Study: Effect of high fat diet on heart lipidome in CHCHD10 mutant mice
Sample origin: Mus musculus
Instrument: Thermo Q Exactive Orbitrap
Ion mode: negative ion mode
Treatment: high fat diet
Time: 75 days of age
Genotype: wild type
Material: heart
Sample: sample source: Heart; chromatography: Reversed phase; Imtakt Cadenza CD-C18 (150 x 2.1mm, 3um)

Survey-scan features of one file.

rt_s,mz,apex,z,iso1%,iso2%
1153,210.388,1.1e5,-,-,-
1153,210.383,8.1e4,-,-,-
1154,840.575,3.5e5,1,53,-
1156,1560.135,6.1e5,1,85,-
1156,818.533,4.8e5,1,52,-
1156,838.554,2.8e5,-,-,-
1156,904.505,2.4e5,-,-,-
1156,1572.077,2.3e5,1,94,-
1156,961.479,2.2e5,-,-,-
1156,473.282,1.7e5,-,-,-
1156,265.148,7.2e4,-,-,-
1157,379.268,1.2e5,-,-,-
1157,312.172,5.7e4,-,-,-
1159,1338.075,2.6e5,-,-,-
1159,859.519,2.5e5,-,-,-
1159,910.522,1.6e5,-,-,-
1159,822.564,1.4e5,-,-,-
1159,829.536,9.5e4,-,-,-
1160,866.630,6.1e5,1,68,-
1160,1580.163,5.2e5,1,86,50
1160,822.603,4.1e5,1,69,-
1160,601.500,1.4e5,-,-,-
1160,1340.079,1.4e5,-,-,-
1160,301.166,8.0e4,-,-,-
1160,299.259,4.9e4,-,-,-
1161,899.616,5.0e5,1,49,-
1161,872.595,4.3e5,1,73,51
1161,562.520,2.6e5,1,51,-
1161,848.584,1.4e5,-,-,-
1161,220.659,7.6e4,-,-,-
1162,866.588,5.3e5,-,-,-
1163,865.581,6.0e5,-,-,-
1163,805.582,5.0e5,-,-,-
1163,1209.735,3.5e5,1,84,36
1163,1159.720,2.1e5,1,59,-
1163,1356.085,1.8e5,1,90,-
1163,1558.085,1.4e5,-,-,-
1164,1265.811,3.6e5,1,80,-
1164,922.512,2.2e5,1,78,-
1164,924.596,2.0e5,1,57,-
1164,793.131,1.5e5,-,-,-
1164,850.511,1.3e5,-,-,-
1164,592.530,7.9e4,-,-,-
1164,828.574,7.3e4,-,-,-
1165,1560.099,5.9e5,1,91,-
1165,1578.149,3.0e5,1,116,-
1165,1297.837,1.5e5,1,118,-
1165,701.511,1.5e5,-,-,-
1165,878.535,1.5e5,-,-,-
1165,979.488,1.3e5,1,73,-
1165,821.558,9.8e4,-,-,-
1165,633.884,5.1e4,-,-,-
1167,855.551,5.3e5,1,43,-
1167,1547.122,4.4e5,1,65,24
1167,876.518,2.8e5,-,-,-
1167,1584.099,2.5e5,1,92,-
1167,890.534,2.2e5,1,39,-
1167,979.639,1.3e5,-,-,-
1167,675.496,1.2e5,-,-,-
1168,928.533,1.9e5,1,59,-
1168,867.594,1.9e5,-,-,-
1168,326.187,1.0e5,-,-,-
1168,221.154,8.0e4,-,-,-
1169,908.639,5.0e5,1,65,18
1169,891.598,4.7e5,1,63,34
1169,1538.105,4.0e5,1,56,-
1169,877.531,3.5e5,-,-,-
1169,1281.843,2.9e5,1,91,29
1169,839.559,2.8e5,-,-,-
1169,852.515,1.6e5,-,-,-
1169,853.531,1.5e5,-,-,-
1169,1513.103,1.4e5,-,-,-
1169,1266.984,1.2e5,-,-,-
1169,747.516,9.4e4,-,-,-
1169,667.517,7.0e4,-,-,-
1170,831.554,2.2e5,-,-,-
1170,379.268,1.1e5,-,-,-
1170,602.891,8.7e4,-,-,-
1170,786.530,5.7e4,-,-,-
1170,887.567,5.6e4,-,-,-
1171,864.612,4.3e5,1,53,-
1171,1207.716,3.2e5,1,72,-
1171,231.931,2.6e5,-,-,-
1171,890.593,1.4e5,-,-,-
1171,885.549,1.4e5,-,-,-
1171,664.310,1.3e5,-,-,-
1171,937.481,1.3e5,1,76,-
1171,635.882,5.8e4,-,-,-
1172,1494.091,3.8e5,1,116,-
1172,835.532,3.8e5,-,-,-
1172,1526.093,3.0e5,1,120,-
1172,249.978,1.1e5,-,-,-
1174,1537.135,3.3e5,-,-,-
1174,880.502,2.1e5,-,-,-
1174,219.014,1.3e5,-,-,-
1174,886.519,1.1e5,-,-,-
1175,813.540,6.1e5,1,45,-
1175,1452.080,5.9e5,1,97,49
1175,1518.090,3.6e5,1,78,-
1175,736.571,2.7e5,1,53,-
1175,750.003,2.3e5,1,47,-
1175,894.622,2.2e5,1,54,-
1175,1478.096,2.2e5,1,83,44
1175,937.629,1.9e5,1,53,-
1175,1525.083,1.6e5,-,-,-
1175,695.994,1.2e5,-,-,-
1175,738.544,1.1e5,-,-,-
1176,874.578,5.7e5,1,49,26
1176,1381.857,5.3e5,1,73,30
1176,1554.140,4.1e5,1,109,-
1176,703.539,3.0e5,-,-,-
1176,1463.126,1.5e5,-,-,-
1177,1488.137,5.2e5,1,93,57
1177,870.621,2.3e5,-,-,-
1177,776.486,1.9e5,-,-,-
1177,1568.180,1.8e5,-,-,-
1177,1236.755,1.3e5,-,-,-
1178,1562.152,3.5e5,1,82,-
1178,831.652,2.7e5,-,-,-
1178,1532.149,1.9e5,-,-,-
1179,884.576,2.2e5,-,-,-
1179,963.570,1.8e5,-,-,-
1179,1037.588,1.7e5,-,-,-
1179,974.694,1.5e5,-,-,-
1180,834.247,2.0e5,-,-,-
1180,818.637,1.3e5,-,-,-
1180,208.656,6.1e4,-,-,-
1180,281.248,5.9e4,-,-,-
1182,1365.976,6.1e5,1,32,-
1182,916.571,4.2e5,-,-,-
1182,208.405,3.9e5,-,-,-
1182,831.974,3.8e5,2,95,-
1182,1530.148,3.5e5,-,-,-
1182,1509.173,2.6e5,1,107,-
1182,946.585,1.7e5,-,-,-
1182,208.280,1.6e5,-,-,-
1183,729.543,5.9e5,-,-,-
1183,962.566,3.1e5,-,-,-
1183,1019.540,1.7e5,-,-,-
1183,650.951,1.4e5,-,-,-
1184,843.594,4.8e5,-,-,-
1184,1535.186,1.7e5,-,-,-
1184,845.632,1.4e5,-,-,-
1185,793.600,4.0e5,-,-,-
1185,917.575,2.8e5,1,45,-
1185,1165.990,2.0e5,-,-,-
1185,973.689,1.5e5,-,-,-
1185,200.910,5.7e4,-,-,-
1186,820.620,5.1e5,1,58,-
1186,1355.843,4.4e5,1,91,36
1186,1235.749,3.1e5,-,-,-
1186,1562.258,1.9e5,1,97,-
1186,676.529,1.4e5,-,-,-
1186,852.604,1.2e5,-,-,-
1187,1553.201,3.4e5,-,-,-
1187,795.635,3.3e5,-,-,-
1187,923.646,2.9e5,-,-,-
1187,749.532,1.2e5,-,-,-
1188,1590.151,1.8e5,1,84,-
1188,249.978,1.6e5,-,-,-
1188,878.534,8.5e4,-,-,-
1190,1567.182,2.7e5,1,58,-
1190,1579.222,1.6e5,-,-,-
1190,1485.174,1.3e5,1,130,40
1190,1548.134,1.3e5,1,81,-
1190,1480.110,9.4e4,-,-,-
1191,1514.152,6.1e5,1,103,45
1191,848.597,5.1e5,-,-,-
1191,769.621,4.1e5,1,42,-
1191,798.603,2.4e5,1,50,-
1191,924.652,2.0e5,1,42,-
1191,878.590,1.8e5,-,-,-
1191,1506.125,9.0e4,1,102,-
1191,1543.180,8.3e4,-,-,-
1191,717.528,7.1e4,-,-,-
1191,791.603,5.4e4,-,-,-
1192,875.614,5.7e5,1,69,20
1192,1522.122,3.3e5,1,109,-
1192,1511.189,2.1e5,1,79,-
1192,837.545,2.0e5,-,-,-
1192,819.616,1.9e5,-,-,-
1192,1236.754,1.9e5,1,80,-
1192,1454.098,1.7e5,1,65,-
1192,1263.072,1.6e5,1,56,-
1192,820.547,1.5e5,1,59,-
1192,1574.153,1.1e5,-,-,-
1192,892.607,1.1e5,1,82,-
1192,1261.766,8.9e4,-,-,-
1192,214.659,6.9e4,-,-,-
1192,1478.096,6.6e4,-,-,-
1193,897.633,5.8e5,1,49,15
1193,866.591,5.1e5,1,48,-
1193,846.561,3.2e5,1,57,-
1193,586.497,2.0e5,1,48,42
1193,1537.209,1.8e5,1,72,-
1193,842.629,1.7e5,1,75,-
1193,535.520,1.4e5,-,-,-
1193,879.548,1.3e5,-,-,-
1193,1331.096,1.1e5,-,-,-
1193,913.630,8.5e4,-,-,-
